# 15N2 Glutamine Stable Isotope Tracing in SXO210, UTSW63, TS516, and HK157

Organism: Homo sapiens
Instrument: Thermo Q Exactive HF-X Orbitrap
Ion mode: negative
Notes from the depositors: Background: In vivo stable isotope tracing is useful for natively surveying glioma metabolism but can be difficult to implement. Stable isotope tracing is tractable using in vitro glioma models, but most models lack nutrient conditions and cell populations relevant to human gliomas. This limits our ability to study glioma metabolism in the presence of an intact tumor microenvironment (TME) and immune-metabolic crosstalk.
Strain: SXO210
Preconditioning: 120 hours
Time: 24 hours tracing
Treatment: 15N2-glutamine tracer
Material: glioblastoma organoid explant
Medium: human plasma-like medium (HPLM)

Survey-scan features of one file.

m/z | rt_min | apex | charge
300.490 | 5.03 | 5.5e4 | -
162.019 | 5.03 | 5.3e4 | -
171.008 | 5.05 | 1.0e6 | 1
172.987 | 5.05 | 7.3e5 | -
192.990 | 5.05 | 6.8e5 | -
346.119 | 5.05 | 4.7e5 | -
451.072 | 5.05 | 2.9e5 | -
467.046 | 5.05 | 2.6e5 | -
271.069 | 5.05 | 2.2e5 | -
194.986 | 5.05 | 1.8e5 | -
331.007 | 5.05 | 1.8e5 | -
219.013 | 5.05 | 1.8e5 | -
351.010 | 5.05 | 1.6e5 | -
225.205 | 5.05 | 1.5e5 | -
366.984 | 5.05 | 1.2e5 | -
489.028 | 5.05 | 1.1e5 | -
316.982 | 5.05 | 1.1e5 | -
276.931 | 5.05 | 1.0e5 | -
504.139 | 5.05 | 9.9e4 | -
234.956 | 5.05 | 9.4e4 | -
473.054 | 5.05 | 9.2e4 | -
388.966 | 5.05 | 8.3e4 | -
235.982 | 5.05 | 8.2e4 | -
257.924 | 5.05 | 7.7e4 | -
375.054 | 5.07 | 3.4e5 | 1
352.989 | 5.07 | 2.7e5 | -
391.028 | 5.07 | 2.0e5 | -
315.033 | 5.07 | 1.9e5 | -
234.987 | 5.07 | 1.9e5 | -
233.008 | 5.07 | 1.4e5 | -
412.970 | 5.07 | 9.4e4 | -
302.928 | 5.07 | 9.2e4 | -
324.074 | 5.07 | 8.1e4 | -
167.023 | 5.07 | 7.6e4 | -
379.909 | 5.07 | 7.4e4 | -
198.027 | 5.07 | 6.6e4 | -
210.961 | 5.07 | 6.6e4 | -
225.208 | 5.09 | 2.1e5 | -
96.009 | 5.09 | 1.9e5 | -
587.307 | 5.09 | 1.5e5 | 1
294.049 | 5.09 | 1.3e5 | -
217.108 | 5.09 | 9.3e4 | -
112.040 | 5.09 | 7.3e4 | -
199.097 | 5.09 | 7.3e4 | -
255.238 | 5.09 | 6.2e4 | -
87.020 | 5.09 | 5.8e4 | -
135.001 | 5.11 | 1.0e6 | -
191.082 | 5.11 | 7.4e5 | 1
121.032 | 5.11 | 5.0e5 | -
135.037 | 5.11 | 2.0e5 | -
196.065 | 5.11 | 1.6e5 | -
158.016 | 5.11 | 8.6e4 | -
372.992 | 5.11 | 8.1e4 | -
135.036 | 5.13 | 2.0e5 | -
416.941 | 5.13 | 8.3e4 | -
423.194 | 5.13 | 7.1e4 | -
135.035 | 5.15 | 3.6e5 | 1
165.059 | 5.15 | 1.4e5 | -
299.037 | 5.15 | 1.0e5 | -
413.010 | 5.15 | 7.5e4 | -
101.079 | 5.15 | 7.2e4 | -
325.165 | 5.15 | 6.9e4 | -
90.010 | 5.15 | 6.4e4 | -
156.991 | 5.17 | 1.0e6 | -
172.958 | 5.17 | 9.9e5 | -
103.040 | 5.17 | 3.4e5 | -
239.016 | 5.17 | 1.7e5 | -
254.990 | 5.17 | 1.4e5 | -
232.979 | 5.17 | 1.2e5 | -
212.979 | 5.17 | 9.9e4 | -
336.898 | 5.17 | 9.1e4 | -
124.004 | 5.17 | 8.1e4 | -
208.934 | 5.17 | 6.1e4 | -
126.019 | 5.19 | 1.0e5 | -
204.066 | 5.19 | 9.3e4 | -
97.029 | 5.19 | 6.6e4 | -
130.931 | 5.19 | 5.6e4 | -
279.008 | 5.21 | 8.3e4 | -
336.993 | 5.21 | 6.5e4 | -
315.011 | 5.21 | 5.3e4 | -
119.036 | 5.22 | 2.2e5 | -
400.197 | 5.22 | 1.7e5 | 1
225.209 | 5.22 | 1.1e5 | -
94.963 | 5.22 | 7.0e4 | -
165.024 | 5.22 | 5.9e4 | -
321.019 | 5.22 | 5.7e4 | -
292.891 | 5.24 | 1.2e5 | -
201.077 | 5.24 | 1.1e5 | -
248.057 | 5.24 | 8.4e4 | -
370.868 | 5.24 | 8.2e4 | -
119.059 | 5.24 | 7.3e4 | -
272.097 | 5.24 | 7.0e4 | -
179.014 | 5.24 | 5.8e4 | -
83.025 | 5.28 | 7.6e5 | -
232.924 | 5.28 | 4.1e5 | -
179.035 | 5.28 | 3.5e5 | 1
91.030 | 5.28 | 1.3e5 | -
134.036 | 5.28 | 1.1e5 | -
107.036 | 5.28 | 8.3e4 | -
174.954 | 5.28 | 7.7e4 | -
136.051 | 5.28 | 5.6e4 | -
243.160 | 5.30 | 1.4e5 | -
164.980 | 5.30 | 8.8e4 | -
107.050 | 5.30 | 6.5e4 | -
280.957 | 5.32 | 5.2e4 | -
196.064 | 5.34 | 1.5e5 | -
264.031 | 5.34 | 5.4e4 | -
340.924 | 5.38 | 8.2e4 | -
114.980 | 5.38 | 7.6e4 | -
573.291 | 5.38 | 7.0e4 | -
170.833 | 5.40 | 6.0e5 | 1
172.098 | 5.40 | 1.2e5 | -
174.827 | 5.40 | 7.0e4 | -
168.836 | 5.42 | 3.5e5 | -
232.924 | 5.42 | 1.2e5 | -
98.025 | 5.44 | 3.6e5 | -
248.057 | 5.44 | 1.3e5 | -
286.916 | 5.44 | 1.2e5 | -
174.829 | 5.44 | 1.2e5 | -
116.972 | 5.46 | 1.6e5 | -
119.059 | 5.46 | 1.2e5 | -
124.004 | 5.46 | 6.3e4 | -
162.960 | 5.48 | 5.8e4 | -
101.080 | 5.48 | 5.7e4 | -
204.913 | 5.50 | 1.7e5 | -
244.905 | 5.50 | 6.3e4 | -
352.104 | 5.52 | 7.3e4 | -
220.887 | 5.54 | 1.8e5 | -
106.041 | 5.55 | 1.1e6 | 1
87.045 | 5.55 | 1.0e6 | -
232.924 | 5.55 | 3.7e5 | -
109.041 | 5.55 | 2.9e5 | -
132.057 | 5.55 | 1.4e5 | -
302.890 | 5.55 | 8.8e4 | -
310.902 | 5.55 | 7.4e4 | -
120.057 | 5.55 | 7.3e4 | -
180.952 | 5.55 | 7.1e4 | -
124.051 | 5.55 | 6.8e4 | -
107.025 | 5.55 | 5.7e4 | -
370.869 | 5.55 | 5.6e4 | -
220.944 | 5.57 | 1.9e5 | -
187.061 | 5.57 | 1.8e5 | -
158.970 | 5.57 | 1.3e5 | -
165.040 | 5.57 | 1.1e5 | -
302.947 | 5.57 | 7.9e4 | -
165.068 | 5.59 | 3.8e5 | 1
147.045 | 5.59 | 3.3e5 | 1
351.132 | 5.59 | 3.0e5 | 1
222.030 | 5.59 | 2.0e5 | -
164.032 | 5.59 | 1.5e5 | -
204.970 | 5.59 | 1.4e5 | -
132.012 | 5.59 | 1.3e5 | -
164.068 | 5.59 | 8.7e4 | -
224.027 | 5.59 | 8.4e4 | -
301.933 | 5.59 | 5.8e4 | -
90.971 | 5.59 | 5.3e4 | -
246.074 | 5.61 | 5.0e5 | 1
181.009 | 5.61 | 2.0e5 | -
164.110 | 5.61 | 1.5e5 | -
173.045 | 5.61 | 1.4e5 | -
204.064 | 5.61 | 1.4e5 | -
134.865 | 5.61 | 1.1e5 | -
164.075 | 5.61 | 9.8e4 | -
262.048 | 5.61 | 7.4e4 | -
286.973 | 5.61 | 5.8e4 | -
249.049 | 5.63 | 1.6e5 | 1
246.981 | 5.63 | 1.2e5 | -
134.061 | 5.63 | 8.2e4 | -
164.067 | 5.63 | 7.9e4 | -
297.938 | 5.63 | 7.3e4 | -
248.054 | 5.63 | 6.7e4 | -
160.061 | 5.63 | 5.6e4 | -
299.935 | 5.65 | 1.1e5 | -
131.035 | 5.67 | 1.0e5 | -
126.905 | 5.67 | 1.0e5 | -
141.049 | 5.67 | 7.3e4 | -
167.023 | 5.67 | 6.3e4 | -
129.019 | 5.69 | 1.6e5 | -
99.020 | 5.69 | 1.1e5 | -
225.209 | 5.69 | 1.0e5 | -
164.035 | 5.69 | 7.3e4 | -
317.148 | 5.69 | 5.5e4 | -
127.076 | 5.69 | 5.3e4 | -
155.004 | 5.71 | 1.3e5 | -
102.056 | 5.71 | 9.1e4 | -
253.019 | 5.71 | 7.4e4 | -
256.155 | 5.71 | 7.0e4 | -
134.866 | 5.71 | 6.3e4 | -
178.072 | 5.71 | 6.3e4 | -
221.024 | 5.71 | 6.0e4 | -
176.093 | 5.73 | 8.5e5 | 1
99.006 | 5.73 | 4.8e5 | -
266.991 | 5.73 | 2.1e5 | -
202.108 | 5.73 | 1.6e5 | -
122.022 | 5.73 | 1.5e5 | -
262.129 | 5.73 | 1.5e5 | -
158.118 | 5.73 | 1.4e5 | -
137.996 | 5.73 | 1.2e5 | -
267.084 | 5.73 | 7.3e4 | -
218.139 | 5.73 | 6.8e4 | -
